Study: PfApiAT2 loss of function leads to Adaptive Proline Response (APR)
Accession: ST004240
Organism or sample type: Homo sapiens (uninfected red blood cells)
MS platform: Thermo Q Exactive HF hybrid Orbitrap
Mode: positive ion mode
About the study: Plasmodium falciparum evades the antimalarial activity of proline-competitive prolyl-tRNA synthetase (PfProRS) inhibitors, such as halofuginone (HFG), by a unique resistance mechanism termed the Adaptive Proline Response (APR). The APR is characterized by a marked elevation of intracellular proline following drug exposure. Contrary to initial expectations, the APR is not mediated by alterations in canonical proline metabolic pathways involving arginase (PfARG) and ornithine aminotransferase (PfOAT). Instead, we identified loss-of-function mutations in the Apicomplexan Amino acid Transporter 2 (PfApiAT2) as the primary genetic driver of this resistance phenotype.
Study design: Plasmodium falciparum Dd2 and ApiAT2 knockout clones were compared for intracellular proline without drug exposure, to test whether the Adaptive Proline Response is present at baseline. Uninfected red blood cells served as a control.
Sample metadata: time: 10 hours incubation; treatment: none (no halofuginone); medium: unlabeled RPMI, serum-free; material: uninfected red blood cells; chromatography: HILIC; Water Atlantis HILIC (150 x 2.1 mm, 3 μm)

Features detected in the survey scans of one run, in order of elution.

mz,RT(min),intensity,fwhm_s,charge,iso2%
200.237,5.88,1.7e6,5,-,-
284.318,5.89,3.8e5,9,-,-
214.081,5.89,2.7e5,7,-,-
107.070,5.89,2.7e5,58,-,-
103.956,5.89,9.8e5,2,-,-
353.935,5.89,5.1e5,4,-,-
609.377,5.89,3.8e5,4,2,-
403.425,5.89,2.5e5,4,1,-
186.211,5.89,1.1e6,4,-,-
105.954,5.90,8.1e5,4,-,-
430.388,5.90,7.5e5,5,1,-
298.346,5.90,5.5e5,4,-,-
412.984,5.90,4.2e5,5,-,-
233.914,5.90,3.0e5,2,-,-
355.933,5.90,2.9e5,3,-,-
235.913,5.90,2.8e5,3,-,-
186.208,5.90,5.8e5,5,-,-
186.512,5.90,4.8e5,4,-,-
185.934,5.90,4.6e5,5,-,-
87.055,5.90,4.0e5,13,-,-
608.391,5.90,2.8e5,3,-,-
121.966,5.91,1.2e6,4,-,-
108.081,5.91,9.7e5,19,-,-
123.964,5.91,6.6e5,4,-,-
145.985,5.91,5.6e5,4,-,-
402.393,5.91,5.0e5,3,1,-
428.373,5.91,2.6e5,4,-,-
360.112,5.91,2.1e5,4,-,-
371.227,5.91,6.0e5,4,-,-
214.079,5.92,2.9e5,12,-,-
214.100,5.92,2.6e5,2,-,-
215.089,5.92,2.3e5,104,-,-
216.259,5.93,3.1e5,3,-,-
408.415,5.93,1.1e6,4,-,-
172.956,5.93,3.7e5,2,-,-
98.512,5.93,2.3e5,3,-,-
622.418,5.93,2.2e5,6,-,-
409.409,5.94,1.1e6,4,1,-
223.988,5.94,3.7e5,8,-,-
216.095,5.94,2.1e5,2,-,-
580.429,5.94,5.0e5,3,-,-
130.154,5.94,2.3e5,5,-,-
187.218,5.94,1.0e6,6,-,-
104.107,5.94,3.2e5,2,-,-
131.930,5.94,2.4e5,2,-,-
86.096,5.95,4.5e5,8,-,-
249.184,5.95,2.5e5,2,-,-
579.426,5.95,1.7e6,3,2,-
621.415,5.95,6.5e5,7,-,-
402.357,5.95,6.1e5,4,1,-
535.837,5.95,3.2e5,2,-,-
268.180,5.96,3.4e5,5,-,-
275.248,5.96,2.3e5,4,-,-
535.334,5.97,3.8e5,4,-,-
580.300,5.97,2.0e5,3,-,-
186.214,5.97,1.6e6,2,-,-
284.318,5.98,3.5e5,4,-,-
288.253,5.98,2.1e5,5,-,-
558.318,5.98,1.9e6,4,1,7
284.345,5.98,3.5e5,3,-,-
186.230,5.99,1.4e6,4,-,-
367.237,5.99,3.6e5,5,1,-
74.096,5.99,1.9e6,2,-,-
556.303,5.99,9.5e5,3,1,-
217.154,5.99,4.1e5,6,-,-
284.314,5.99,3.9e5,4,-,-
284.347,5.99,3.6e5,3,-,-
214.100,5.99,2.3e5,2,-,-
334.289,5.99,2.1e5,14,-,-
554.287,6.00,9.6e5,3,1,-
253.144,6.00,2.3e5,5,-,-
256.299,6.00,5.9e5,4,1,-
552.269,6.01,4.1e5,3,1,-
389.268,6.01,2.6e5,2,-,-
631.391,6.02,3.2e5,5,2,-
130.154,6.02,7.9e5,2,-,-
200.201,6.02,5.3e5,12,-,-
214.079,6.03,3.0e5,10,-,-
508.303,6.04,1.3e6,2,1,-
186.214,6.04,1.3e6,4,-,-
187.218,6.04,5.5e5,2,-,-
353.222,6.04,4.9e5,5,-,-
218.211,6.04,3.8e5,5,-,-
182.985,6.04,7.7e5,3,-,-
274.274,6.04,4.4e5,7,1,-
172.956,6.04,3.4e5,1,-,-
231.143,6.04,2.5e5,13,-,-
184.986,6.04,2.5e5,2,-,-
159.969,6.04,2.2e5,5,-,-
125.986,6.04,2.1e5,42,-,-
351.349,6.04,1.9e5,3,-,-
186.233,6.05,3.8e5,19,-,-
565.353,6.05,3.6e5,7,-,-
214.100,6.06,2.5e5,5,-,-
186.230,6.06,1.1e6,30,-,-
509.290,6.06,5.2e5,4,-,-
187.218,6.07,5.4e5,4,-,-
297.284,6.07,2.2e5,2,-,-
230.140,6.07,1.6e6,26,-,-
141.958,6.07,6.8e5,2,-,-
295.287,6.07,6.1e5,4,-,-
182.190,6.07,5.7e5,6,-,-
506.287,6.07,3.3e5,2,1,-
86.096,6.07,2.4e5,4,-,-
299.313,6.07,2.3e5,7,-,-
216.096,6.07,2.0e5,8,-,-
601.439,6.07,1.4e6,4,2,-
204.086,6.07,3.6e5,5,-,-
482.287,6.07,3.0e5,2,-,-
239.129,6.09,2.0e5,4,-,-
157.170,6.09,2.0e5,7,-,-
105.954,6.10,3.8e5,2,-,-
214.100,6.11,2.9e5,3,-,-
203.139,6.11,1.1e6,6,-,-
118.065,6.11,8.4e5,38,-,-
224.113,6.11,2.2e5,2,-,-
277.089,6.11,7.1e5,7,-,-
557.347,6.11,4.2e5,3,2,-
83.060,6.12,5.3e5,17,-,-
130.165,6.12,1.0e6,1,-,-
186.213,6.13,8.1e5,5,-,-
121.966,6.13,1.6e6,3,-,-
101.071,6.13,9.5e5,21,-,-
123.964,6.13,8.0e5,5,-,-
103.956,6.14,1.3e6,3,-,-
235.913,6.14,4.8e5,4,-,-
347.305,6.14,2.3e5,4,-,-
353.935,6.14,6.5e5,6,-,-
233.914,6.14,6.1e5,3,-,-
105.954,6.15,8.8e5,4,-,-
187.218,6.15,3.9e5,3,-,-
355.933,6.15,3.4e5,6,-,-
181.025,6.15,2.6e5,3,-,-
103.956,6.16,1.8e6,3,-,-
412.984,6.16,6.9e5,5,-,-
456.884,6.16,2.3e5,4,-,-
414.982,6.16,2.6e5,5,-,-
653.405,6.16,2.2e5,5,2,-
187.144,6.16,7.1e5,5,-,-
186.214,6.17,1.1e6,6,-,-
298.310,6.17,1.0e6,17,-,-
186.235,6.17,2.9e5,7,-,-
216.096,6.18,2.0e5,11,-,-
187.218,6.19,4.4e5,3,-,-
437.235,6.19,8.8e5,5,1,-
169.986,6.19,7.6e5,6,-,-
87.055,6.19,3.4e5,30,-,-
624.454,6.20,3.9e5,3,-,-
623.451,6.20,1.3e6,4,2,-
147.076,6.21,1.5e6,19,-,-
370.387,6.21,6.6e5,3,1,-
530.324,6.21,5.2e5,3,1,-
172.956,6.21,4.1e5,2,-,-
131.930,6.21,3.5e5,2,-,-
213.102,6.21,3.2e5,3,-,-
128.018,6.21,3.0e5,5,-,-
104.107,6.21,2.2e5,3,-,-
148.004,6.21,6.5e5,5,-,-
182.985,6.22,1.3e6,2,-,-
141.958,6.22,1.0e6,2,-,-
127.073,6.22,4.1e5,3,-,-
159.969,6.22,3.3e5,2,-,-
184.986,6.22,2.3e5,2,-,-
186.214,6.23,8.6e5,11,-,-
131.162,6.24,1.3e6,1,-,-
305.258,6.24,5.1e5,3,1,-
300.325,6.24,4.2e5,22,-,-
579.360,6.24,2.7e5,3,2,-
186.213,6.24,7.8e5,9,-,-
102.128,6.24,6.4e5,9,-,-
214.079,6.24,3.0e5,17,-,-
528.308,6.24,2.4e5,3,1,-
526.293,6.24,2.4e5,3,1,-
194.154,6.25,2.0e5,36,-,-
187.218,6.25,3.7e5,2,-,-
214.079,6.25,3.1e5,17,-,-
272.258,6.25,3.1e5,13,-,-
217.088,6.25,2.6e5,29,-,-
502.292,6.26,1.0e6,3,1,6
341.352,6.27,2.9e5,3,1,-
131.162,6.28,1.2e6,3,-,-
118.065,6.28,8.0e5,14,-,-
114.092,6.28,3.5e5,47,-,-
187.218,6.28,3.4e5,6,-,-
214.080,6.28,2.9e5,30,-,-
114.066,6.28,2.9e5,4,-,-
480.308,6.28,3.5e5,3,1,-
102.128,6.29,8.8e5,3,-,-
140.143,6.29,3.2e5,6,1,-
108.081,6.32,7.2e5,6,-,-
646.468,6.32,3.0e5,4,-,-
186.214,6.32,7.7e5,3,-,-
214.100,6.32,2.7e5,14,-,-
645.465,6.33,1.1e6,3,2,-
482.324,6.33,8.1e5,3,1,5
80.948,6.33,2.5e5,7,-,-
108.081,6.33,8.6e5,1,-,-
146.980,6.34,1.1e6,3,-,-
147.076,6.34,5.7e5,2,-,-
540.499,6.35,2.3e5,3,-,-
142.122,6.36,2.5e5,22,-,-
681.493,6.37,1.6e6,4,2,-
102.128,6.37,1.0e6,5,-,-
172.956,6.37,3.8e5,3,-,-
252.195,6.38,3.9e5,5,1,-
159.969,6.39,4.2e5,3,-,-
247.166,6.39,3.7e5,27,-,-
118.086,6.39,3.6e5,27,-,-
187.218,6.39,3.4e5,8,-,-
131.930,6.39,3.3e5,1,-,-
104.107,6.39,3.3e5,3,-,-
261.130,6.39,2.4e5,2,-,-
184.986,6.39,2.2e5,4,-,-
83.060,6.39,1.9e6,7,-,-
108.081,6.39,1.1e6,6,-,-
144.138,6.39,3.8e5,22,-,-
165.113,6.40,1.4e6,21,-,-
101.071,6.40,1.2e6,16,-,-
146.154,6.40,8.9e5,21,-,-
201.138,6.40,5.9e5,4,1,-
601.374,6.40,2.2e5,4,2,-
80.948,6.40,2.2e5,5,-,-
146.980,6.41,1.0e6,1,-,-
454.292,6.41,3.3e5,3,1,-
512.467,6.41,3.4e5,3,1,-
214.100,6.42,2.7e5,13,-,-
277.154,6.43,3.9e5,5,1,-
668.481,6.43,2.6e5,4,-,-
216.096,6.45,1.9e5,12,-,-
476.306,6.45,1.7e6,5,1,-
667.478,6.45,8.4e5,3,2,-
481.261,6.45,4.9e5,5,1,-
248.200,6.45,2.0e5,4,-,-
101.071,6.46,1.7e6,4,-,-
138.091,6.46,2.1e5,5,-,-
285.289,6.46,5.9e5,3,1,-
111.092,6.46,2.5e5,21,-,-
703.506,6.47,1.4e6,3,-,-
182.985,6.47,1.4e6,1,1,-
141.958,6.47,1.2e6,3,1,-
186.213,6.47,6.5e5,5,-,-
181.026,6.47,1.2e6,8,-,-
186.214,6.47,7.1e5,7,-,-
183.024,6.47,5.9e5,7,-,-
122.097,6.47,2.4e5,12,-,-
314.174,6.48,2.9e5,4,1,-
385.378,6.48,2.5e5,3,1,-
704.008,6.48,1.0e6,3,2,-
484.435,6.49,2.4e5,4,1,-
125.107,6.49,7.1e5,3,1,-
125.090,6.49,4.6e5,11,-,-
156.138,6.51,7.3e5,5,-,-
118.065,6.51,7.1e5,2,-,-
146.165,6.51,3.2e5,15,-,-
187.218,6.51,2.9e5,4,-,-
369.084,6.51,6.2e5,20,-,-
171.149,6.52,9.9e5,6,1,-
310.036,6.52,2.4e5,20,-,-
87.055,6.52,3.6e5,5,-,-
293.258,6.52,3.1e5,3,1,-
214.143,6.52,2.0e5,15,1,-
616.175,6.55,5.8e5,3,1,8
407.412,6.55,4.8e5,1,1,36
116.107,6.55,3.2e5,15,-,-
146.154,6.55,6.2e5,4,-,-
689.490,6.55,4.8e5,4,2,-
334.302,6.55,2.2e5,2,-,-
170.081,6.55,2.0e5,10,-,-
792.588,6.56,1.7e6,6,1,-
790.573,6.56,9.0e5,3,1,-
118.065,6.56,6.9e5,13,-,-
186.215,6.56,5.3e5,2,-,-
164.092,6.56,4.9e5,13,-,-
380.084,6.56,2.6e5,3,1,-
780.632,6.56,4.0e5,3,1,-
214.081,6.56,3.0e5,7,-,-
187.218,6.56,2.1e5,4,-,-
768.631,6.56,2.0e5,3,-,-
115.070,6.57,1.3e6,1,-,-
92.732,6.57,2.8e5,3,-,-
90.177,6.58,6.8e5,1,-,-
725.519,6.58,5.4e5,3,2,-
780.588,6.58,4.9e5,3,1,-
754.616,6.58,4.1e5,4,1,-
456.404,6.58,6.8e5,3,1,-
476.373,6.58,5.1e5,3,1,-
89.841,6.58,3.2e5,1,-,-
788.555,6.58,2.8e5,3,1,-
85.174,6.58,3.5e5,3,-,-
764.556,6.58,1.9e5,4,1,-
147.076,6.59,1.6e6,7,1,-
90.177,6.59,8.9e5,1,-,-
289.046,6.59,7.5e5,4,-,-
89.617,6.59,6.8e5,2,-,-
90.175,6.59,3.3e5,2,-,-
90.065,6.59,1.9e6,3,-,-
90.064,6.59,8.1e5,3,-,-
89.842,6.59,4.2e5,4,-,-
291.044,6.59,3.8e5,4,-,-
136.048,6.60,2.0e6,4,1,-
454.388,6.60,1.2e6,3,1,-
249.107,6.60,2.0e5,2,-,-
227.125,6.61,2.0e6,3,1,-
115.063,6.61,1.1e6,4,1,-
89.729,6.61,3.7e5,3,-,-
155.154,6.61,2.0e5,6,-,-
216.093,6.61,1.9e5,2,-,-
89.618,6.61,8.1e5,2,-,-
87.062,6.61,7.1e5,1,-,-
86.949,6.61,6.6e5,2,-,-
796.582,6.62,1.3e6,3,1,-
89.616,6.62,3.3e5,3,-,-
772.619,6.62,1.4e6,7,1,-
86.071,6.62,2.4e5,3,-,-
116.071,6.62,2.4e5,5,-,-
87.062,6.63,1.6e6,2,-,-
86.949,6.63,1.5e6,3,-,-
771.606,6.63,7.5e5,7,-,-
87.061,6.63,6.1e5,2,-,-
474.357,6.63,3.1e5,3,1,-
90.289,6.63,2.4e5,3,-,-
195.640,6.63,2.2e5,3,-,-
74.096,6.63,2.0e6,2,-,-
87.286,6.63,2.7e5,1,-,-
85.398,6.64,2.9e5,2,-,-
244.075,6.64,6.1e5,3,-,-
87.734,6.64,3.7e5,1,-,-
84.507,6.64,2.4e5,4,-,-
452.373,6.65,1.3e6,2,1,-
450.357,6.65,1.2e6,3,-,-
87.623,6.65,1.2e6,3,-,-
276.101,6.65,1.2e6,4,-,-
146.092,6.65,6.2e5,4,-,-
798.597,6.65,5.4e5,3,1,-
758.601,6.65,3.2e5,2,1,-
82.731,6.65,3.0e5,2,-,-
756.587,6.65,2.9e5,2,1,-
778.537,6.65,2.1e5,3,-,-
140.143,6.66,8.4e5,5,1,-
87.509,6.66,6.1e5,2,-,-
87.620,6.66,2.5e5,3,-,-
74.096,6.66,1.7e6,2,-,-
791.624,6.66,8.8e5,3,-,-
87.509,6.66,7.7e5,4,-,-
787.526,6.66,2.5e5,2,-,-
87.510,6.66,1.9e6,3,-,-
87.397,6.66,1.7e6,3,-,-
520.332,6.66,4.9e5,4,-,-
451.360,6.66,3.6e5,3,-,-
196.648,6.66,2.6e5,3,2,-
87.175,6.67,2.0e6,3,-,-
87.286,6.67,9.2e5,3,-,-
87.173,6.67,7.6e5,3,-,-
754.536,6.67,4.1e5,3,1,-
504.366,6.67,2.7e5,2,-,-
747.533,6.67,1.9e5,3,-,-
84.619,6.67,8.7e5,4,-,-
84.506,6.69,1.2e6,2,-,-
102.128,6.69,1.1e6,8,-,-
774.634,6.69,9.9e5,3,1,12
770.566,6.69,2.9e5,3,1,-
84.731,6.70,3.1e5,3,-,-
761.657,6.70,2.6e5,4,-,-
215.088,6.70,2.0e5,44,-,-
141.000,6.70,1.3e6,42,-,-
718.573,6.70,1.1e6,5,1,-
84.620,6.71,1.9e6,4,-,-
428.362,6.71,3.0e5,2,-,-
190.144,6.71,2.7e5,4,-,-
184.073,6.72,1.9e6,8,1,-
189.640,6.72,5.3e5,4,-,-
84.394,6.72,1.8e6,3,-,-
84.732,6.72,2.6e5,3,-,-
189.891,6.72,2.5e5,4,-,-
399.357,6.72,2.2e5,3,-,-
74.096,6.73,1.7e6,3,-,-
746.567,6.74,1.2e6,3,1,-
748.582,6.74,1.3e6,3,1,-
414.357,6.74,6.2e5,3,1,-
81.729,6.74,5.6e5,2,-,-
81.393,6.74,2.0e5,2,-,-
81.617,6.74,1.6e6,3,-,-
380.255,6.74,3.3e5,6,-,-
768.549,6.75,2.2e5,2,2,-
81.840,6.75,2.1e5,2,-,-
81.394,6.75,2.5e5,2,-,-
690.541,6.75,2.0e5,3,-,-
748.617,6.76,1.4e6,3,1,17
81.729,6.76,9.7e5,2,-,-
81.616,6.76,9.4e5,2,-,-
791.599,6.76,3.0e5,3,1,-
426.346,6.76,3.0e5,2,-,-
81.728,6.76,3.0e5,3,-,-
81.840,6.76,2.0e5,2,-,-
186.212,6.77,2.5e5,3,-,-
147.076,6.77,1.0e6,5,-,-
382.271,6.77,2.6e5,5,-,-
720.552,6.78,1.3e6,3,1,11
356.185,6.78,4.5e5,3,1,-
770.047,6.78,2.0e5,3,-,-
